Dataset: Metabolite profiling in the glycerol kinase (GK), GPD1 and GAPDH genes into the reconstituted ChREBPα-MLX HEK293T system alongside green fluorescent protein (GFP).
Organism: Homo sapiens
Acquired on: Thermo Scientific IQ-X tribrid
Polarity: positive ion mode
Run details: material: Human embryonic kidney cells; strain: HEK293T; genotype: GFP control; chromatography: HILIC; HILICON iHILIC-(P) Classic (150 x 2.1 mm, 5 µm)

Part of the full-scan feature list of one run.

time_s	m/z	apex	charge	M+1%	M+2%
916	676.657	3.5e4	-	-	-
916	760.640	3.5e4	-	-	-
916	798.596	3.4e4	-	-	-
916	578.700	3.4e4	-	-	-
920	162.113	1.3e5	-	-	-
926	250.892	1.5e5	-	-	-
926	184.074	6.7e4	-	-	-
931	74.097	6.2e5	-	-	-
931	132.077	2.2e5	-	-	-
933	218.187	4.1e4	-	-	-
934	147.113	5.0e4	-	-	-
934	84.081	3.5e4	-	-	-
936	279.094	5.6e4	-	-	-
937	168.066	4.2e4	-	-	-
947	168.946	3.6e4	-	-	-
951	123.055	4.4e5	-	-	-
951	132.102	1.2e5	-	-	-
951	112.087	6.8e4	-	-	-
952	90.091	1.6e5	-	-	-
952	124.087	8.3e4	-	-	-
954	88.076	1.3e5	-	-	-
954	125.071	7.6e4	-	-	-
962	266.056	1.2e5	1	9	-
962	130.086	3.9e4	-	-	-
964	99.055	1.2e5	-	-	-
964	81.045	5.5e4	-	-	-
964	86.060	4.6e4	-	-	-
964	117.074	4.2e4	-	-	-
965	128.071	1.4e5	-	-	-
965	72.081	5.6e4	-	-	-
970	234.077	4.3e4	-	-	-
972	128.954	2.0e5	-	-	-
972	250.082	5.5e4	-	-	-
972	168.946	3.6e4	-	-	-
973	199.181	2.9e5	-	-	-
973	226.144	4.2e4	-	-	-
973	226.181	3.6e4	-	-	-
975	208.170	1.4e5	-	-	-
978	308.092	5.6e4	-	-	-
981	146.981	5.0e4	-	-	-
983	128.954	3.5e5	-	-	-
983	144.982	1.1e5	-	-	-
983	168.946	7.3e4	-	-	-
983	250.892	3.6e4	-	-	-
988	115.070	5.8e4	-	-	-
994	90.055	1.2e5	-	-	-
996	171.149	6.1e5	1	9	-
996	136.062	2.0e5	-	-	-
996	268.104	1.9e5	-	-	-
996	171.138	1.5e5	1	11	-
996	202.180	8.7e4	-	-	-
1003	120.066	1.9e5	-	-	-
1007	128.954	2.3e5	-	-	-
1007	95.061	9.5e4	-	-	-
1007	168.946	4.4e4	-	-	-
1007	162.113	3.8e4	-	-	-
1009	70.065	3.6e4	-	-	-
1012	147.077	3.4e4	-	-	-
1016	74.060	6.1e4	-	-	-
1017	158.154	7.6e4	-	-	-
1019	371.316	7.6e4	-	-	-
1024	155.154	3.7e4	1	12	-
1025	133.080	4.3e4	-	-	-
1029	212.165	9.4e4	-	-	-
1034	102.128	1.8e5	-	-	-
1034	166.087	5.9e4	-	-	-
1035	146.165	1.0e5	-	-	-
1035	101.071	3.5e4	-	-	-
1037	100.112	6.3e4	-	-	-
1047	88.112	1.3e5	-	-	-
1048	171.113	4.9e5	-	-	-
1048	104.071	3.2e5	-	-	-
1048	111.055	4.3e4	-	-	-
1048	96.045	3.7e4	-	-	-
1050	310.202	5.3e4	-	-	-
1052	159.077	4.6e4	-	-	-
1055	163.133	4.3e4	-	-	-
1058	194.118	9.1e4	-	-	-
1058	241.155	5.1e4	-	-	-
1060	289.238	1.6e5	-	-	-
1060	194.154	7.2e4	-	-	-
1060	126.055	4.9e4	-	-	-
1060	279.160	4.9e4	1	21	-
1060	421.174	4.1e4	-	-	-
1063	102.055	5.1e4	-	-	-
1065	306.264	4.5e4	-	-	-
1068	123.041	1.2e5	-	-	-
1068	129.066	4.9e4	-	-	-
1069	172.116	4.3e4	-	-	-
1069	152.022	3.4e4	-	-	-
1073	194.085	1.3e5	1	9	-
1073	104.107	8.8e4	1	6	-
1074	213.099	1.1e5	-	-	-
1078	214.091	6.7e4	1	7	-
1078	190.108	3.5e4	-	-	-
